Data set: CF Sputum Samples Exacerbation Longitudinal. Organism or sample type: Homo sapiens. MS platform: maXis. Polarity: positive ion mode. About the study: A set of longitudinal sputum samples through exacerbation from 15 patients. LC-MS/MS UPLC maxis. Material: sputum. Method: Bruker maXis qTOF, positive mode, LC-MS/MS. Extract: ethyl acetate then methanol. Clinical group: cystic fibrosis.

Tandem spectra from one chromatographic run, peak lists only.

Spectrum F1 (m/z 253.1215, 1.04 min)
98.9774=84
110.0980=76
120.0819=1000
121.0828=127
131.0009=71
131.0486=115
140.0046=82
143.9505=70
144.0832=72
163.9685=78
183.9095=110
193.9537=96
194.9083=88
198.9283=167
199.9187=106
200.9261=157
201.9245=151
201.9503=75
216.9357=155
217.9366=84
218.9377=97
222.9339=71
230.9386=83
231.0262=78
231.9285=81
234.9497=227
236.9521=121
245.0634=78

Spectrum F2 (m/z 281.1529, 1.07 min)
98.9754=622
103.0517=373
108.0879=356
119.0494=1000
120.0810=441
136.0774=644
140.0540=350
152.0583=520
152.9554=350
157.0631=396
165.1055=508
171.0422=362
175.0889=531
179.0969=350
181.9527=390
184.9177=565
189.1035=350
200.0767=542
200.9499=401
203.0747=378
203.9463=373
206.9215=356
217.9344=396
219.0317=362
240.9435=390
251.9107=446
260.9304=429
268.8988=384

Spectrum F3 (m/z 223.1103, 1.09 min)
91.0582=173
97.9702=145
98.9754=142
101.9455=131
103.0576=148
111.0900=131
113.0684=134
117.9341=134
117.9838=162
120.0824=1000
121.0845=326
131.0077=148
132.0828=145
134.9426=477
136.9437=299
139.9952=175
144.9288=195
153.0835=137
154.9556=153
156.9813=181
158.9724=321
162.0257=159
162.9390=184
174.9924=140
180.9570=205
188.9788=200
194.1200=148
199.9248=142

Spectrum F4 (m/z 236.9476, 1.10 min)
96.0804=419
104.9759=478
108.9856=456
116.9321=904
120.0778=419
123.9747=507
124.0862=765
125.0674=441
129.1057=397
130.0936=434
134.9402=397
138.0662=610
170.0649=529
172.9631=412
175.0714=419
181.0464=412
190.0214=441
191.9467=434
192.0818=434
200.9309=919
201.9475=610
206.9272=448
216.9366=434
218.9374=1000
221.0717=529
222.1027=404
234.9496=603
236.9513=904

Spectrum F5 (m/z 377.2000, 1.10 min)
122.0258=267
159.0778=331
183.0879=284
192.0790=297
207.0131=284
216.1270=1000
220.1819=263
222.9250=263
234.8687=280
240.1409=263
242.1492=292
251.9434=275
254.8803=292
258.8853=288
261.0912=259
273.8954=263
293.1544=377
296.1542=267
300.9202=280
305.1816=313
309.2139=267
312.9172=504
321.3805=275
329.8969=352
341.1683=309
356.8974=407
359.8814=437
368.8810=313

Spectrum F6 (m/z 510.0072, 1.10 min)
87.9945=425
189.0843=550
204.0942=433
226.1233=433
281.0827=542
301.0894=508
332.1005=492
335.8831=433
337.1537=475
352.8810=542
355.1512=458
359.8776=517
364.3806=458
388.8447=475
388.8926=1000
389.9915=583
395.9131=558
413.9132=567
421.8137=525
427.8395=500
437.2051=458
437.3724=483
439.3433=567
441.0302=567
442.1678=642
466.2403=433
469.1627=450
473.8342=483

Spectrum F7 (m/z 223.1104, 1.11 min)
98.9754=128
103.0578=154
104.0603=122
113.1065=128
114.9890=132
116.9291=237
117.9277=128
120.0806=1000
120.9528=111
125.9838=128
132.0554=141
132.9442=111
134.9429=650
137.1161=132
152.9552=237
157.0736=122
158.9373=122
159.0929=124
169.0801=119
170.9640=149
173.0549=139
173.9855=136
183.9596=190
194.9389=119
194.9944=147
196.9475=126
199.9304=149
212.9452=177

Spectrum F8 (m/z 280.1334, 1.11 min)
101.9508=387
102.0742=330
103.0555=748
107.0487=345
116.0720=345
119.0495=387
120.0792=649
130.0672=577
130.0890=345
135.0522=340
136.0759=851
155.9507=330
167.9202=438
170.9693=345
171.9700=335
172.0763=1000
175.0889=557
176.9037=356
182.0591=407
189.9775=392
200.0723=624
200.9250=459
224.8965=340
237.0515=381
242.9464=340
246.9301=340
250.9304=340
252.9363=366

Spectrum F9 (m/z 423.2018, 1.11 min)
97.0285=308
104.0562=254
107.0496=250
129.1035=489
130.0482=250
132.0645=246
157.0586=277
162.0941=254
180.0704=469
191.0406=265
210.1180=385
270.8801=261
275.1418=516
303.3556=277
305.0008=261
321.1443=300
323.1669=396
325.9168=250
326.0462=281
327.8923=254
339.1603=1000
340.1577=308
340.7407=292
343.8262=285
344.8233=250
358.8665=261
358.9155=319
375.8801=308

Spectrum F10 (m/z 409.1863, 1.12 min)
99.0546=265
110.0683=342
126.0558=1000
128.0789=273
128.1194=273
129.1103=261
166.0563=265
166.0838=282
173.1098=278
183.1157=504
232.0862=278
234.9266=308
243.9960=325
254.8898=303
257.1954=269
260.9079=273
264.9288=333
272.9043=303
291.9055=299
299.9267=282
300.3267=278
300.9029=286
310.9205=291
321.8445=269
328.9338=312
350.8661=380
359.2625=278
370.8911=697

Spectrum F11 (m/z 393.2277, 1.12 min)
111.0627=290
136.0741=421
149.0248=873
156.0701=258
171.0812=258
183.1277=254
194.1283=476
198.1111=294
212.1310=417
213.1370=377
230.1397=821
245.8679=306
258.8781=337
259.0500=290
280.0726=258
291.1851=325
293.1173=254
293.2570=254
294.9048=322
309.1862=1000
326.0929=278
335.0703=262
350.8810=278
354.8860=587
356.8921=357
359.1833=258
361.8927=310
375.2149=373

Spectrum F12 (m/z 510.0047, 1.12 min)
253.1358=602
292.1402=565
300.1163=602
314.1152=722
332.1187=639
340.8693=824
363.9401=593
366.8999=593
368.8849=1000
370.8177=676
383.8766=574
387.8524=759
389.2019=648
391.0966=565
395.3193=602
399.8551=593
407.1589=556
419.7072=722
423.1595=574
426.1986=648
430.8003=704
436.2202=657
438.2302=602
439.0013=574
448.8638=556
455.0451=657
481.8870=611
508.2589=611

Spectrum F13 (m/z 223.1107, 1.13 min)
88.9529=114
96.9348=118
97.9406=107
103.0559=217
106.9631=118
116.9338=174
120.0817=1000
120.9597=107
121.0869=260
128.9904=172
134.9423=395
137.9610=124
143.9979=124
146.9676=151
148.9746=112
149.0620=109
152.0608=122
154.9036=124
156.9728=126
162.0561=112
164.9598=109
165.9223=114
167.0187=120
175.1004=161
187.9421=128
195.9126=132
198.9635=114
207.0328=124

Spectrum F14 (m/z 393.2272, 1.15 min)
100.1351=355
120.0661=452
126.0576=355
136.0797=360
149.0247=645
150.0965=360
164.1046=599
180.0997=427
187.1408=360
192.0873=386
195.1140=350
196.1348=568
212.1292=1000
216.1242=959
230.1414=939
231.1478=401
244.1191=376
246.0864=538
248.1638=340
257.0454=386
268.1487=360
293.9595=376
309.1853=487
314.9353=350
328.3898=487
339.1079=355
356.8975=447
357.2036=492

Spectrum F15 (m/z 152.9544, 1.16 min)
97.9327=207
97.9915=362
98.9725=106
110.9789=362
116.9326=1000
117.9314=239
117.9601=351
124.9739=319
130.0709=255
134.9410=782
134.9782=90
135.1007=537
135.9418=271
136.0532=133
136.1112=590
136.9414=303
137.0602=128
137.1231=106
152.9541=819

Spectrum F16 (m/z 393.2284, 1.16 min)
149.0284=613
151.1003=304
164.1062=535
166.0915=364
200.9419=304
212.1371=346
212.1936=309
216.1260=885
230.1405=1000
231.9194=309
261.1008=355
264.0258=438
264.1066=313
269.9343=401
281.9776=304
294.9038=419
309.1808=926
310.1854=323
310.3699=309
311.1638=396
327.1684=332
336.8796=309
339.9770=313
345.0599=313
350.8810=373
354.8893=378
357.2112=452
372.9093=355

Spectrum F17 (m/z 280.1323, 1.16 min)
91.0566=407
101.9542=247
107.0523=243
110.0718=426
110.0980=243
118.0660=247
119.0496=262
119.0672=255
120.0809=411
131.0464=251
136.0760=1000
144.0007=240
144.0837=232
146.0667=259
157.1310=236
165.0978=236
172.0823=232
175.0887=452
182.0629=373
200.0289=266
200.0683=289
201.9362=243
203.0776=232
213.1194=228
232.9248=240
233.0392=274
238.9200=281
240.9234=278

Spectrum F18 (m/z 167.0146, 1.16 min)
88.9511=447
103.0234=500
103.0558=788
104.0096=439
104.0603=364
105.9365=356
108.9607=333
109.0480=136
115.9713=439
116.9313=447
117.9622=242
120.0812=1000
125.9749=432
126.9686=402
128.9904=333
130.9667=470
134.9426=667
134.9770=485
135.0036=45
136.0067=591
140.0352=424
143.0755=462
143.9881=629
145.0845=530
146.9725=364
152.9530=250
155.9805=455
158.9298=273

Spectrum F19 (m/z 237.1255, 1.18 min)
97.0426=263
97.9918=424
98.9774=267
105.0718=301
112.0465=258
118.9196=263
120.0821=1000
121.0828=487
123.0016=271
138.1317=242
148.1159=254
150.0941=250
152.0712=297
152.9514=407
154.1268=254
160.9130=271
166.9544=237
167.9176=271
168.9197=453
170.9615=237
182.9177=572
183.9123=352
184.0527=254
185.9285=237
200.9331=704
203.9094=246
214.9509=254
218.9396=339

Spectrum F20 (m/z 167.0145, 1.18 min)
90.9499=229
102.0139=185
103.0567=388
106.0225=172
107.0558=201
108.9607=191
116.9743=198
117.9298=198
120.0830=1000
121.0910=166
124.9727=236
125.9503=217
125.9905=153
128.9904=204
130.9895=143
131.0555=194
133.9789=369
134.9782=182
137.0299=140
140.0282=344
143.9911=233
146.9773=264
148.0045=162
150.0551=172
151.0391=137
156.0153=188
158.9749=185
163.0610=146

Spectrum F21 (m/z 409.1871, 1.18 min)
97.0269=516
98.0628=637
126.0570=847
127.0494=516
128.1127=532
133.1118=613
136.0787=911
144.0664=742
148.0534=500
162.0612=516
169.1396=557
183.1200=718
187.1136=798
205.1076=557
215.0734=524
225.1273=1000
232.9511=508
246.1009=532
257.0263=516
266.0901=508
270.1632=581
273.1515=508
299.1104=532
323.0274=516
335.8795=508
336.8878=516
351.3695=508
362.9308=508

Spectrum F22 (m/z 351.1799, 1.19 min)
96.0472=478
97.0348=452
120.0835=400
130.0913=406
132.1017=1000
136.0857=452
185.1375=426
188.1468=426
194.9139=658
207.1134=406
212.1009=452
218.8933=548
223.9405=419
227.8849=406
232.2287=497
244.0986=478
248.9545=439
261.9312=445
262.0633=439
269.8951=555
271.1516=413
278.9181=452
291.8681=413
294.9041=574
305.3763=419
308.9130=413
312.9160=768
338.8917=426

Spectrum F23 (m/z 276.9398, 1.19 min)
91.0586=177
113.0536=175
116.9329=407
118.9456=161
122.0697=161
128.0000=188
128.1037=156
134.9443=1000
136.0769=428
139.0220=169
139.9999=172
152.9527=270
156.0352=161
158.9323=222
167.9171=161
170.9680=376
172.0797=243
182.0613=188
195.9071=159
202.9074=161
203.0917=164
203.9321=164
209.0166=161
212.9161=204
213.9255=328
219.9369=169
236.0746=267
248.9451=159

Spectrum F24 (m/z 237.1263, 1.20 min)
103.0570=205
104.0562=191
105.0677=242
110.9873=245
111.0753=205
120.0823=1000
121.0825=295
125.9883=201
132.9075=198
133.9950=198
137.9377=232
150.0575=205
155.0126=218
158.0979=258
160.9887=198
167.9214=342
175.0951=232
175.9731=191
178.9078=195
183.9204=275
192.9406=205
194.1256=245
200.9273=265
201.0746=201
210.9258=376
218.9472=399
219.9339=205
234.9505=493

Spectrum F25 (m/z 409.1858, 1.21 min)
116.0699=325
118.0887=524
126.0581=1000
129.1049=315
138.0966=364
166.0582=505
183.1138=937
183.1358=354
207.1155=578
212.0894=413
217.1507=320
219.1289=335
225.1252=583
229.1173=408
246.0975=354
248.0666=369
269.9180=359
272.9279=320
311.8196=320
325.1376=792
330.9410=529
341.2490=602
352.2131=422
363.1508=345
368.8904=447
370.8919=665
371.9069=325
390.9038=350

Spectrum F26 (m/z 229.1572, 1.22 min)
95.0590=522
99.0923=604
101.9536=567
105.9365=567
109.0251=469
111.0586=541
116.0712=1000
119.8982=585
120.0879=585
132.9052=541
134.9377=559
136.9414=567
140.9576=532
155.9184=541
156.9389=504
160.9130=532
165.0339=577
168.9275=514
168.9570=522
173.9357=532
176.9857=613
182.9407=549
191.9454=729
193.0401=622
194.9082=478
200.9453=667
201.0153=613
202.9443=496

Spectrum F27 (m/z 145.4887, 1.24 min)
88.9521=183
97.9573=186
97.9918=203
103.9426=159
106.0053=173
115.9710=306
116.9305=193
116.9657=236
117.0660=183
118.0617=163
120.9421=203
122.0200=213
124.0138=342
124.9740=246
125.9725=173
126.9731=243
128.9520=196
132.8295=169
133.9374=209
133.9799=595
134.9436=372
134.9782=116
135.9951=120
137.0695=120
138.9493=123
140.0046=233
141.0261=153
142.9858=1000

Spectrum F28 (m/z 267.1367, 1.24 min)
103.0537=186
109.9643=172
110.0798=229
111.0753=189
120.0825=1000
130.0936=375
133.0360=238
134.0387=218
140.0022=175
150.0941=178
151.0318=192
152.0485=203
157.0013=209
162.0055=178
165.8967=284
165.9915=181
188.8955=169
198.9579=178
200.0289=186
202.9556=178
205.0477=175
209.0972=178
217.0844=183
221.9307=186
232.9359=195
236.9503=593
239.9344=183
250.8548=175

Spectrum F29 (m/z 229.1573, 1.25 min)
106.9570=391
111.0984=397
114.0440=474
114.9192=340
115.0067=436
116.0715=1000
116.9313=391
117.9579=429
118.0855=365
118.9217=340
130.0691=429
134.9427=570
142.0608=346
152.9554=340
158.9643=353
159.0302=353
165.9992=429
166.0223=385
167.9208=404
176.9820=378
180.9233=353
182.9386=763
185.0206=397
191.9418=410
192.9350=455
194.9166=385
200.9507=526
212.9161=391

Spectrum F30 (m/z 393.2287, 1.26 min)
104.0502=338
126.0620=344
127.0494=348
128.0721=318
128.1068=576
138.0966=374
140.0776=323
146.0594=348
149.0246=1000
150.0941=571
156.0700=631
171.0734=328
186.1131=338
196.0575=348
212.0458=323
214.1447=515
216.1216=697
227.1135=359
234.0733=338
264.1810=344
296.1851=354
297.0762=384
303.1095=384
308.9130=414
309.1873=722
311.1642=333
354.8663=328
359.0098=409

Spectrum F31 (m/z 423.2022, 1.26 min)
102.0550=311
132.1058=263
134.0664=252
170.0909=241
176.0048=248
180.0650=344
183.1116=244
192.0725=278
192.9378=267
197.1309=374
210.1125=307
263.7316=274
272.1394=274
275.1474=285
276.9009=259
284.8725=244
291.0527=252
320.3752=263
321.1487=1000
321.2129=252
323.1490=337
339.1596=763
340.4065=256
342.8453=359
343.8853=244
344.8751=281
357.8643=256
376.8822=256

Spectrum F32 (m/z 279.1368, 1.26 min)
91.0558=216
110.0645=224
110.9768=235
116.0720=373
119.0476=228
120.0813=1000
121.0888=220
130.0958=258
134.9440=634
136.0761=537
140.9505=254
144.8833=243
147.1100=228
152.9548=414
164.9444=216
168.0027=265
168.0362=265
173.0810=254
175.0846=246
200.9236=220
201.9390=224
202.9046=284
204.9273=254
214.9596=235
220.9415=239
229.0702=269
235.1219=216
237.9348=250

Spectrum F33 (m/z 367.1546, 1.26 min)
110.0750=338
117.0639=353
120.0879=328
128.0316=453
130.1004=328
146.0618=920
156.0667=373
176.1184=368
178.0836=353
188.0729=1000
205.0785=388
215.0968=328
218.0667=498
221.1091=547
221.9277=338
223.0142=348
224.8965=363
229.0994=607
230.0795=507
244.1692=577
248.9419=368
255.0741=358
258.1117=512
280.0426=368
305.8646=383
323.8861=547
329.8738=378
338.3753=338

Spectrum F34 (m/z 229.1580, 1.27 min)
97.9918=374
98.9754=339
116.0747=1000
116.9332=322
121.9936=345
122.9465=345
128.9624=425
134.9426=500
136.9331=339
140.0423=351
140.9652=328
146.9604=351
150.0161=328
152.9333=368
152.9579=345
158.0629=362
160.9206=437
176.9884=322
187.9285=339
189.9446=391
191.0158=333
191.9435=374
194.0202=316
194.9077=885
200.9470=356
201.9419=328
203.9435=328
209.9845=408

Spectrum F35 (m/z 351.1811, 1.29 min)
132.1020=1000
140.0847=403
141.1041=455
143.1207=539
150.0941=428
167.0470=403
186.9802=610
199.0730=448
211.0819=455
221.1294=604
232.9207=403
239.9344=474
247.0853=766
250.8926=474
256.9497=428
267.9630=403
270.9194=448
277.0002=422
282.9108=422
291.8749=455
296.8979=422
308.3012=403
308.8781=422
309.1299=403
311.8899=455
317.6559=500
321.3770=487
329.8810=448

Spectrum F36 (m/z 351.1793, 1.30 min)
132.0820=353
132.1015=524
143.1195=1000
191.9439=323
194.9152=309
195.9238=333
209.9557=323
211.0500=309
212.0371=323
212.9234=319
214.9275=353
219.0759=382
221.1293=529
225.9243=333
230.9306=333
239.1151=363
242.9081=392
244.1203=309
257.0837=505
269.9256=407
270.9751=328
279.1299=328
286.8881=549
300.9029=417
312.3681=392
321.3841=309
330.3873=422
347.1667=353

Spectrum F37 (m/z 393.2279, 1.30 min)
133.0750=307
135.0082=317
146.0667=322
147.1100=337
149.0248=1000
150.0282=588
182.1188=337
188.0758=342
196.0993=332
205.1008=317
216.1246=789
230.1424=513
231.0656=332
234.9419=402
252.0603=347
257.0231=327
277.0698=347
281.0260=327
294.9012=447
296.0686=387
300.0784=357
305.8460=558
309.1808=422
319.8731=342
332.9498=457
339.0602=342
341.8768=312
358.8627=362

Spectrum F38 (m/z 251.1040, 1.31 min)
99.9918=372
100.9353=412
100.9913=453
110.0725=892
111.0376=399
113.0155=426
120.0789=412
140.0046=378
144.0651=453
146.9121=426
154.0058=446
162.9353=378
164.9266=831
169.9196=446
170.9647=378
171.0864=432
176.0471=487
182.9420=392
191.9424=432
192.9516=487
194.0895=412
194.9083=459
198.9322=466
199.9372=500
200.9476=419
230.9294=514
232.9602=392
234.9441=1000

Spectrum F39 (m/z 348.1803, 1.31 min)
127.9910=281
130.0845=247
132.1046=389
136.0601=292
143.1187=233
143.9959=257
144.0687=753
156.1197=250
158.1179=240
167.1268=233
170.0935=247
171.1161=240
189.0892=1000
201.1197=316
217.0834=611
222.1323=267
225.0348=267
225.8944=229
229.0732=306
231.1330=372
239.9375=233
266.9454=247
269.9343=233
284.1686=243
290.9305=267
327.0784=271
329.8901=337
332.1876=271

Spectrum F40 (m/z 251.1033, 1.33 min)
97.9584=356
97.9892=649
134.9424=333
149.9088=374
151.0171=333
152.0068=316
152.9997=374
154.9556=345
155.9184=339
164.9240=328
165.9217=322
172.0040=322
172.9318=339
172.9685=322
173.9324=385
189.8952=368
194.9750=569
195.9126=362
198.9285=609
200.9284=431
200.9532=368
209.9513=408
216.9301=672
217.9315=339
224.9248=345
234.9428=1000
238.9181=396
239.9590=368

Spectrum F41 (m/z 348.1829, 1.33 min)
100.9953=336
129.0628=493
132.1041=526
138.0896=308
144.0661=1000
174.0505=360
177.9614=299
180.0810=384
180.9501=327
192.0322=336
196.0826=313
217.0686=299
221.9247=365
222.0463=346
229.9989=308
231.1300=341
254.0693=393
261.1555=322
265.0713=327
267.0776=299
276.9141=370
277.0665=318
279.9128=355
290.8999=393
297.0248=346
300.8857=407
303.9243=327
316.0935=375

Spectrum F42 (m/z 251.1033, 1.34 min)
89.9732=368
103.0558=304
113.0748=270
120.0781=466
122.0170=304
124.9784=294
130.0663=279
132.0119=323
134.9448=265
149.0863=309
158.9256=579
165.1055=274
173.9304=304
176.0180=279
176.9593=289
178.9242=314
186.9340=279
192.9212=309
194.9069=358
198.9316=422
203.9492=309
209.9485=289
210.9489=289
213.9268=363
216.9283=510
218.9875=323
232.9268=289
234.9426=1000

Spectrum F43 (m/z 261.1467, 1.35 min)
115.0536=343
124.9742=318
132.1027=786
133.9809=672
134.9782=333
143.1160=358
144.0831=338
147.1100=378
155.9507=343
160.0633=328
170.0130=318
172.9737=358
177.0255=428
188.0715=498
193.0061=428
200.0036=313
200.9309=338
201.9730=328
206.9730=388
212.9161=318
217.0425=318
218.9393=1000
223.9603=313
225.1204=318
236.9534=597
237.9546=338
238.9212=408
255.9086=323

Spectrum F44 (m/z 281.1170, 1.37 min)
93.0766=83
98.9754=91
101.9477=75
103.0567=219
107.0512=98
114.0568=73
118.0651=133
120.0826=1000
121.0868=291
129.0809=76
130.0659=115
131.0487=169
137.0815=77
145.0462=80
146.0619=125
147.0931=76
149.0596=118
160.0231=95
166.0883=76
170.0597=78
175.0896=76
185.9095=80
200.0735=186
227.8849=91
229.0582=83
230.9294=141
247.9193=95
273.9152=88

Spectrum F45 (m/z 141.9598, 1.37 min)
93.8751=435
115.0555=1000
116.0621=557
116.8667=113
117.0604=426
127.0561=478
128.0471=626
129.0560=139
130.0686=565

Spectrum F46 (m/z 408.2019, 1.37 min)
112.0423=245
113.0706=249
115.0736=253
126.0647=249
166.0888=521
183.1153=436
187.1138=432
188.0705=1000
205.1001=292
210.1190=521
212.0937=490
213.0916=381
228.0803=269
231.1048=288
274.8415=261
279.1357=381
282.7234=276
291.9055=253
297.3610=307
301.0203=280
311.0399=401
321.0952=249
325.1395=327
347.2074=249
352.8809=269
359.2398=303
360.3686=257
369.8586=284

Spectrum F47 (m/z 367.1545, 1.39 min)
118.0658=397
129.1034=427
130.0684=461
132.1011=303
136.0405=427
136.0747=466
144.0842=727
146.0609=1000
146.0859=325
156.0816=594
167.0753=321
170.0638=436
173.0799=325
183.0685=291
184.0733=376
186.0968=308
188.0741=868
189.0757=872
202.0903=491
221.1187=346
228.0652=389
229.1030=859
230.0913=346
238.0023=355
259.1216=436
295.9727=295
305.8609=406
332.1172=406

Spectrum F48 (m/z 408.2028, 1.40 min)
110.0310=278
141.0989=430
144.0651=350
146.0591=357
166.0904=711
169.0940=224
170.0468=235
170.9277=217
183.1146=350
188.0706=1000
189.0753=220
199.1087=281
200.1415=350
212.0954=751
213.0982=332
229.1167=386
241.0887=260
262.0568=469
266.1255=217
268.0835=231
270.0390=260
279.9527=263
280.8658=217
322.6627=260
329.8991=220
335.9561=238
341.2433=365
352.8836=271

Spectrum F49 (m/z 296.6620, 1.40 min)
110.0833=591
120.0823=792
129.0988=530
131.0852=557
144.0749=574
147.1118=939
166.0872=1000
169.1345=678
173.1308=557
173.9278=557
183.1186=826
194.1006=513
195.1084=530
197.0564=591
202.9018=530
208.0252=591
210.9084=530
220.0845=617
224.1837=513
230.1207=565
231.9164=765
234.0489=609
252.9110=626
254.1164=583
254.9438=513
265.2593=565
269.9269=609
278.9097=678

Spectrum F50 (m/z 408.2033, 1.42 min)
96.0458=383
113.1044=331
122.0268=314
132.1049=649
146.0659=282
155.1180=278
162.0587=266
166.0885=577
181.1000=266
188.0722=1000
199.1083=339
205.0998=323
206.1093=311
212.0946=577
214.9217=290
229.1170=561
236.9075=367
239.0658=270
243.8592=294
246.9645=314
249.0707=319
275.8719=415
276.9771=286
278.8649=274
283.0380=274
307.8995=331
318.8453=323
370.8790=444

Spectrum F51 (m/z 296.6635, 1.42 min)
103.0800=437
111.0586=354
120.0826=1000
130.0872=363
140.0376=312
146.0546=307
155.0374=381
172.0692=321
173.1292=344
183.1520=316
186.0941=321
190.9251=316
198.9439=335
203.0180=344
207.0504=316
209.8980=312
212.1096=340
214.9217=484
230.9309=525
231.1135=661
234.1068=377
237.9409=354
239.9354=386
252.1026=354
253.1244=395
263.0856=321
278.1592=363
278.9091=340
